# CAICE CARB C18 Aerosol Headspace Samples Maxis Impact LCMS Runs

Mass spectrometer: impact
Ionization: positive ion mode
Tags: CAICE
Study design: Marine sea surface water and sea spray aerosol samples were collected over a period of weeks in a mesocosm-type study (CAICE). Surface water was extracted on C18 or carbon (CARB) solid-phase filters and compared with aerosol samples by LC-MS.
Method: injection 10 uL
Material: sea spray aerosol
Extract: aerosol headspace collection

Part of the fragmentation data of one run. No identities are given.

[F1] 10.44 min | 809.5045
LARGE (30-100%) | 147.0921
MEDIUM (10-30%) | 132.0691 148.0975
SMALL (0-10%) | 48.0186 59.0563 108.9001 131.0600 133.0688 149.0927 149.1115 258.9604 564.3500 605.9733 702.4244

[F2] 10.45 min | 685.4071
LARGE (30-100%) | 247.1304 409.7192 440.1892 476.3801 496.2814 519.2709 539.2300 552.3220 553.3250 605.4151 617.4276 626.7272 683.0646 683.4175

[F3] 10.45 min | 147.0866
LARGE (30-100%) | 131.0611 132.0687
SMALL (0-10%) | 76.1038 85.9062 92.0499 96.8689 103.0591 119.0608 120.0766 121.0890 123.9602 132.0226 133.0708 145.0709

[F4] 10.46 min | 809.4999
LARGE (30-100%) | 147.0919
MEDIUM (10-30%) | 132.0698 148.0948
SMALL (0-10%) | 69.9728 74.9217 91.9020 100.1095 119.0632 149.0951 151.9801 264.1835 318.9868 386.1783 397.0551

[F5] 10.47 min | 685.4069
LARGE (30-100%) | 497.2809 519.2603 553.3455 566.3836 654.6160 659.3154

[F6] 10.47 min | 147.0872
LARGE (30-100%) | 131.0634 132.0687
MEDIUM (10-30%) | 119.0607
SMALL (0-10%) | 51.9264 78.9757 92.0470 102.0308 103.0518 104.0497 106.0633 122.1294 124.0798 132.1169 133.0734

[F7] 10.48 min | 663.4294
LARGE (30-100%) | 495.2728 496.2848 551.3193
MEDIUM (10-30%) | 149.0184 193.7777 348.8978 438.2889 439.2054 440.2083 499.2483 552.3245 607.3951 608.3827 609.3981

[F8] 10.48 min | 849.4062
LARGE (30-100%) | 685.4394 686.4377
MEDIUM (10-30%) | 687.4481
SMALL (0-10%) | 104.9905 186.9971 348.8867 489.3494 496.2581 607.3397 669.8554 685.2138 685.7545 687.5626 688.4554

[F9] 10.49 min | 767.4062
LARGE (30-100%) | 685.4408 686.4413
MEDIUM (10-30%) | 687.4448
SMALL (0-10%) | 102.1262 104.9925 108.0817 108.1073 289.8993 641.0089 684.4250 686.7212 690.1231 703.4603 763.8785

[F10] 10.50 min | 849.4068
LARGE (30-100%) | 685.4404 686.4400
MEDIUM (10-30%) | 186.9969 687.4445
SMALL (0-10%) | 104.9887 184.1137 188.1479 268.9999 393.0058 685.5666 686.9369 688.4756 690.3792 845.6002

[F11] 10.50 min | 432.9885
LARGE (30-100%) | 104.9920 186.9976
MEDIUM (10-30%) | 184.8938 184.9858 266.8950 269.0016
SMALL (0-10%) | 49.0260 122.9356 142.9334 264.8963 268.2014 270.0021 349.2003 431.2686

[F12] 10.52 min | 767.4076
LARGE (30-100%) | 685.4442 686.4491
MEDIUM (10-30%) | 687.4509
SMALL (0-10%) | 102.1313 104.9928 269.0044 355.9081 519.2552 684.4100 685.5739 686.7092 688.1816 688.4559 765.5158

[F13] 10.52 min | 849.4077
LARGE (30-100%) | 685.4422 686.4498
MEDIUM (10-30%) | 687.4535
SMALL (0-10%) | 104.9952 128.9572 186.9995 189.1490 294.0045 404.1198 686.6024 688.4531 703.4413 705.4180 768.4162

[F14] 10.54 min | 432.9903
LARGE (30-100%) | 104.9945 186.9996
MEDIUM (10-30%) | 184.8971 269.0058
SMALL (0-10%) | 101.0662 105.9968 123.0888 185.2097 185.8950 186.8126 188.0088 188.9970 260.2006 268.1581

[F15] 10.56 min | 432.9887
LARGE (30-100%) | 104.9940 187.0007
MEDIUM (10-30%) | 184.8904 269.0064
SMALL (0-10%) | 66.8991 104.9056 105.9989 106.9966 165.2076 185.8864 188.0039 203.0716 266.9095 270.0138

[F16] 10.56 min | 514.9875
LARGE (30-100%) | 104.9944 186.9996 269.0041
MEDIUM (10-30%) | 188.0073
SMALL (0-10%) | 105.9987 184.8930 184.9867 189.0050 191.0414 266.8960 270.0120 270.0970 271.0113 348.9010

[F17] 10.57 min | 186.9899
LARGE (30-100%) | 104.9937
MEDIUM (10-30%) | 89.1013 106.9944 129.0659 129.0817 132.0722 156.0714 156.0917 170.1019 171.0907 171.1097 173.1107 174.1159 175.1208

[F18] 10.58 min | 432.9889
LARGE (30-100%) | 104.9935 186.9998 269.0039
SMALL (0-10%) | 83.9408 90.0726 104.9676 107.0006 111.8494 184.8962 186.9021 188.0017 189.0058 267.8583 270.0090

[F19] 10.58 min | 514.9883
LARGE (30-100%) | 104.9937 186.9991 269.0054
SMALL (0-10%) | 105.9947 128.9607 162.0452 184.8896 184.9846 188.0037 189.0037 266.8953 267.9042 270.0085 351.0070

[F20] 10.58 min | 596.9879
LARGE (30-100%) | 186.9995 269.0042
MEDIUM (10-30%) | 104.9931
SMALL (0-10%) | 107.9634 184.8964 188.0024 266.8973 270.0095 271.0109 271.0154 348.9030 351.0126 433.0156 515.0239

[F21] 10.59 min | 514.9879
LARGE (30-100%) | 104.9930 186.9990 269.0039
SMALL (0-10%) | 105.9974 184.8932 188.0027 189.0037 266.9007 270.0070 271.0110 351.0136

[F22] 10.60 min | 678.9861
LARGE (30-100%) | 186.9991 269.0036
MEDIUM (10-30%) | 104.9929 270.0063 433.0095
SMALL (0-10%) | 184.8967 188.0005 266.8967 271.0056 348.9019 351.0082 430.8939 434.0140 495.2697

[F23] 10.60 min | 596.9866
LARGE (30-100%) | 104.9931 186.9990 269.0037
SMALL (0-10%) | 105.9975 184.8940 188.0034 189.0070 266.8926 269.0645 270.0094 348.9001 351.0017 430.8955 433.0197

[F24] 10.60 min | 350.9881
LARGE (30-100%) | 104.9934 186.9990
MEDIUM (10-30%) | 269.0031
SMALL (0-10%) | 52.0717 93.8654 105.9965 106.9993 170.0494 184.8936 185.8958 188.0014

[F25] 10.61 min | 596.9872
LARGE (30-100%) | 104.9930 186.9990 269.0037
SMALL (0-10%) | 107.0021 184.8925 188.0017 188.9995 266.8977 267.8994 270.0053 271.0058 348.8999 351.0058 433.0134

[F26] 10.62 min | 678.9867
LARGE (30-100%) | 186.9984 269.0032
MEDIUM (10-30%) | 104.9922
SMALL (0-10%) | 188.0038 266.8922 270.0071 271.0052 348.9015 351.0068 430.9151 433.0088 434.0182 512.8906 515.0033

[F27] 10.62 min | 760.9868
LARGE (30-100%) | 186.9984 269.0031
MEDIUM (10-30%) | 433.0106
SMALL (0-10%) | 104.9924 188.0039 266.8927 270.0070 271.0028 348.9037 351.0078 352.0077 430.9090 434.0159 515.0131

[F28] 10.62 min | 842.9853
LARGE (30-100%) | 269.0038 433.0090
MEDIUM (10-30%) | 186.9977 351.0093 515.0161
SMALL (0-10%) | 104.9926 266.8948 270.0077 271.0117 348.8990 352.0154 434.0142 516.0112 516.0461

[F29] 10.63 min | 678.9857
LARGE (30-100%) | 186.9988 269.0027
MEDIUM (10-30%) | 104.9921
SMALL (0-10%) | 188.0017 266.8953 270.0069 271.0088 348.8995 351.0058 352.0146 433.0086 434.0159 515.0076 607.3961

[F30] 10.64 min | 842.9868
LARGE (30-100%) | 269.0027 433.0096
MEDIUM (10-30%) | 186.9994 351.0050 515.0080
SMALL (0-10%) | 104.9918 270.0079 348.9074 352.0035 430.9051 434.0150 512.9236 516.0209 597.0378

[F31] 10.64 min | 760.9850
LARGE (30-100%) | 186.9981 269.0021
MEDIUM (10-30%) | 270.0046 433.0097
SMALL (0-10%) | 104.9923 188.0009 266.8905 271.0061 348.8958 351.0069 434.0054 512.8961 515.0139 516.0189

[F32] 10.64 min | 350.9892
LARGE (30-100%) | 104.9929 186.9981
MEDIUM (10-30%) | 269.0036
SMALL (0-10%) | 105.9977 107.9689 184.8938 186.9023 188.0032 189.0037 269.3101 270.0090 349.1953

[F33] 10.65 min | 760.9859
LARGE (30-100%) | 186.9976 269.0028
MEDIUM (10-30%) | 433.0091
SMALL (0-10%) | 104.9911 188.0013 189.0042 266.8944 270.0065 271.0110 348.9014 351.0046 430.8958 434.0199 515.0181

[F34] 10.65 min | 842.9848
LARGE (30-100%) | 269.0035
MEDIUM (10-30%) | 186.9972 351.0061 433.0102 515.0129
SMALL (0-10%) | 104.9925 270.0052 271.0136 348.8969 430.9050 434.0035 517.0345 597.0117 676.9110

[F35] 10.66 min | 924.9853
LARGE (30-100%) | 269.0024 433.0072
MEDIUM (10-30%) | 186.9990 351.0055 515.0115
SMALL (0-10%) | 104.9898 270.0049 271.0032 348.9016 434.0122 435.0042 516.0313 594.9099 597.0262

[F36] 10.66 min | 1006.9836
LARGE (30-100%) | 269.0029 433.0074 515.0102
MEDIUM (10-30%) | 186.9982 270.0024 351.0076 434.0120 516.0181 597.0227 679.0216
SMALL (0-10%) | 352.0021 435.0090 598.0309 680.0139

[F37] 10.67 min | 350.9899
LARGE (30-100%) | 104.9932 186.9982
MEDIUM (10-30%) | 269.0001
SMALL (0-10%) | 52.8927 88.9073 99.0680 101.9569 104.9668 105.9976 152.0690 184.8907 184.9834 188.0034 214.8105

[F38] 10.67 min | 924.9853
LARGE (30-100%) | 186.9981 269.0021 433.0101 515.0142
MEDIUM (10-30%) | 351.0060 434.0174
SMALL (0-10%) | 104.9930 270.0023 284.9783 430.8989 516.0229 517.0255 597.0093 598.9991

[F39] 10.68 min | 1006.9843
LARGE (30-100%) | 269.0015 433.0059 515.0138
MEDIUM (10-30%) | 186.9970 270.0067 351.0066 434.0127 517.0334 597.0225 681.0021
SMALL (0-10%) | 352.0124 512.9034 517.0228 679.0206

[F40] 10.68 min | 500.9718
LARGE (30-100%) | 104.9931 186.9975 254.9878
MEDIUM (10-30%) | 69.0975 90.9782 105.9941 162.9431 172.9818 173.0190 175.0409 269.0041 270.0085 423.3535 480.0611

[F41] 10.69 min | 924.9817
LARGE (30-100%) | 269.0017 433.0067 515.0115
MEDIUM (10-30%) | 186.9981 351.0115
SMALL (0-10%) | 104.9914 262.9995 284.9997 344.9914 362.9665 373.9942 434.0112 516.0149 517.0173

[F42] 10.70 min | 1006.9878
LARGE (30-100%) | 186.9997 269.0027 433.0103 515.0082
MEDIUM (10-30%) | 104.9959 351.0034 434.0168 515.0825 597.0077 597.0268 679.0009 680.0245 761.0079
SMALL (0-10%) | 512.8905

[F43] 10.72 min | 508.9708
LARGE (30-100%) | 104.9920 262.9843 344.9849
MEDIUM (10-30%) | 263.9936
SMALL (0-10%) | 184.8910 186.9970 195.2442 262.8404 264.9879 266.9779 278.9898 280.9580 345.9915 347.9917

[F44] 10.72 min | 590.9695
LARGE (30-100%) | 262.9842 344.9846
MEDIUM (10-30%) | 104.9924 186.9994 263.9857 345.9874 427.0102 587.5545
SMALL (0-10%) | 256.2505 319.8218 338.9918 342.8800 347.0024 588.5391

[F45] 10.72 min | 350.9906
LARGE (30-100%) | 104.9933 186.9957
MEDIUM (10-30%) | 89.8771 158.9745 184.8849 237.0280 249.1005 269.0031 270.9130 303.3290
SMALL (0-10%) | 106.0012 187.0384 265.0535 275.1254

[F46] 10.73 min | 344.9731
LARGE (30-100%) | 104.9910 262.9802
MEDIUM (10-30%) | 98.9784 105.9947 116.9912 180.9824 182.9729 215.0079 229.0210 230.0392 235.9124 239.0284 239.9275 260.9608

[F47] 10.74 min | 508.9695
LARGE (30-100%) | 104.9911 262.9841
MEDIUM (10-30%) | 180.9730 256.9655 266.9802 342.9573 344.9849
SMALL (0-10%) | 182.8868 198.9944 216.9451 263.9871 269.0047 396.3019 405.8679

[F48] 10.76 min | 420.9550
LARGE (30-100%) | 256.9665 274.9780
MEDIUM (10-30%) | 104.9939 129.9876 175.0500 180.9763 242.9527 262.9846 292.9828 312.9702 324.8808 338.9728 339.9832 345.0006

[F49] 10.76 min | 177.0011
LARGE (30-100%) | 131.0632 132.0685 175.1237
MEDIUM (10-30%) | 98.9742 133.0705 145.0748
SMALL (0-10%) | 100.9649 116.9460 119.0612 135.1367 136.9505 157.0746 159.0899 169.0922

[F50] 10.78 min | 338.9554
LARGE (30-100%) | 98.9739 256.9673 274.9783
MEDIUM (10-30%) | 172.9444 196.9250 214.9582 257.9741 271.9053 275.9842 292.9880
SMALL (0-10%) | 173.0219 188.9153 274.3372 276.9633

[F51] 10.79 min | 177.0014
LARGE (30-100%) | 98.9739 131.0590 132.0697 175.1242
MEDIUM (10-30%) | 119.0568 133.0733 135.9329 145.0804
SMALL (0-10%) | 64.0545 65.9852 104.0540 104.9843 146.0882 159.0910

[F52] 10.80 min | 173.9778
LARGE (30-100%) | 131.0621 132.0683 145.0785
MEDIUM (10-30%) | 114.9447 133.0736
SMALL (0-10%) | 98.9773 119.0596 132.9611 134.9585 135.0070 146.0839 147.0861 150.9639 170.9121

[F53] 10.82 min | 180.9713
LARGE (30-100%) | 98.9734
MEDIUM (10-30%) | 100.9806 116.9856 135.0022 160.9863
SMALL (0-10%) | 110.9535 125.9717 126.9646 138.0860 138.9543 139.8586 148.9534 150.9199 167.9921

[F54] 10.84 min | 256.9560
LARGE (30-100%) | 98.9754 132.9589
MEDIUM (10-30%) | 114.9480 130.9697 131.9543 142.9524 149.9662 150.9686 155.9728 156.8954 158.9355 173.9610 191.9744 214.9547

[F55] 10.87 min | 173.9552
LARGE (30-100%) | 132.0688
MEDIUM (10-30%) | 131.0600 132.9558 133.0748 145.0763
SMALL (0-10%) | 90.9005 92.9043 98.9749 114.9491 119.0593 126.9663 142.9525 146.0836 159.0984

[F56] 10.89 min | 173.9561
LARGE (30-100%) | 131.0620 132.0695
MEDIUM (10-30%) | 98.9747 132.9563 133.0749 145.0760
SMALL (0-10%) | 90.9040 92.9457 119.0590 131.0917 142.9534 146.0831 155.9822 159.0875

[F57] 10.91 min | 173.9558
LARGE (30-100%) | 131.0613 132.0689
MEDIUM (10-30%) | 132.9585 133.0704
SMALL (0-10%) | 77.0835 114.9502 116.9653 119.0613 134.0799 142.9551 145.0762 146.0888 150.9681 159.0947

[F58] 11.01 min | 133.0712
LARGE (30-100%) | 91.0383 92.0486 118.0543 131.0573
MEDIUM (10-30%) | 65.0179 90.0316 90.9039 92.0849 93.0499 98.9565 114.9426

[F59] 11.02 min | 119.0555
LARGE (30-100%) | 92.0483 93.0492 98.9723
